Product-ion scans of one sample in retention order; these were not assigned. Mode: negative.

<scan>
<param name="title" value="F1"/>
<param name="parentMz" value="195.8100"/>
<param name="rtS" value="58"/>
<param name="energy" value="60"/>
<moz>103.9188 61.9869</moz>
<intensity>999 215</intensity>
</scan>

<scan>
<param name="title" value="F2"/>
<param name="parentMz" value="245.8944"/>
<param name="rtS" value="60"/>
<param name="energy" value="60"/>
<moz>99.9246 61.9869</moz>
<intensity>26 999</intensity>
</scan>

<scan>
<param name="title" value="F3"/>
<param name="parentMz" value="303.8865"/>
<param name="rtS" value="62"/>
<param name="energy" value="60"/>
<moz>206.2066 113.2594 92.3421 90.5938 74.2388 64.2683 63.4831 62.8892 59.8835 51.3512</moz>
<intensity>719 716 999 650 604 624 537 573 639 550</intensity>
</scan>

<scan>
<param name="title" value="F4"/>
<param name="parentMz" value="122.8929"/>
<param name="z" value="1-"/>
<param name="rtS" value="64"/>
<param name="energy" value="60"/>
<moz>108.8633 107.5036 87.9241 55.1848</moz>
<intensity>861 831 999 736</intensity>
</scan>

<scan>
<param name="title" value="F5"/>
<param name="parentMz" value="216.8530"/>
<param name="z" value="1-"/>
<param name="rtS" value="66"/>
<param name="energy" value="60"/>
<moz>124.8899 116.9272 103.9187 99.9242 90.0001 75.0354 61.9869</moz>
<intensity>777 113 44 642 58 40 999</intensity>
</scan>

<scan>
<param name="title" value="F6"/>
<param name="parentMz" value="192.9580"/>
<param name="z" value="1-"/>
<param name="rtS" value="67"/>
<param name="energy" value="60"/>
<moz>101.9234 61.9869</moz>
<intensity>302 999</intensity>
</scan>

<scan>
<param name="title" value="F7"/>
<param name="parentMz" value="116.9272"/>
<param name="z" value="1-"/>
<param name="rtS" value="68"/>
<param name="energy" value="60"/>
<moz>116.9270 100.9243 99.9243</moz>
<intensity>142 108 999</intensity>
</scan>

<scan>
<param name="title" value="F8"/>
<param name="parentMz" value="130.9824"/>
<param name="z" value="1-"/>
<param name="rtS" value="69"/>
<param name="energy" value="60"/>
<moz>117.9321 102.9872 84.9848 75.9930 74.9923 62.8966 61.9869 58.9972</moz>
<intensity>33 203 40 66 999 38 642 54</intensity>
</scan>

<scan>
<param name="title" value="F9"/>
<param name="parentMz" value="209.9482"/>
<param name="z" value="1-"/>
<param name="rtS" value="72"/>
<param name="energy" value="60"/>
<moz>61.9869</moz>
<intensity>999</intensity>
</scan>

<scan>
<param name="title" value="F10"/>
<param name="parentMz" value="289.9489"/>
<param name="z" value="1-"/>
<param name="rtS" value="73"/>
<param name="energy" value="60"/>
<moz>118.9646 102.9873 61.9869</moz>
<intensity>36 39 999</intensity>
</scan>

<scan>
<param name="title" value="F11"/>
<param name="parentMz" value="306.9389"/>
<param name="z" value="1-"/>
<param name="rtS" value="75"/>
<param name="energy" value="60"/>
<moz>61.9869</moz>
<intensity>999</intensity>
</scan>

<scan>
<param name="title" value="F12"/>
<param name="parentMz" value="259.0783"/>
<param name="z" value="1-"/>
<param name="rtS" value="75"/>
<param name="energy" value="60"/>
<moz>246.6648 181.7750 139.2240 107.2971 92.3419 91.4542 89.1222 74.9922 71.1345 68.3322 61.9870</moz>
<intensity>499 427 425 461 999 432 374 957 417 413 430</intensity>
</scan>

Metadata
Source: Rattus norvegicus
MS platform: Thermo Q Exactive Orbitrap
Run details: time: 2 weeks; health: CCl4-induced liver fibrosis; dose: 100 mg/kg body weight; material: feces; treatment: 40% CCl4 + corn oil(Two times each week)
Study: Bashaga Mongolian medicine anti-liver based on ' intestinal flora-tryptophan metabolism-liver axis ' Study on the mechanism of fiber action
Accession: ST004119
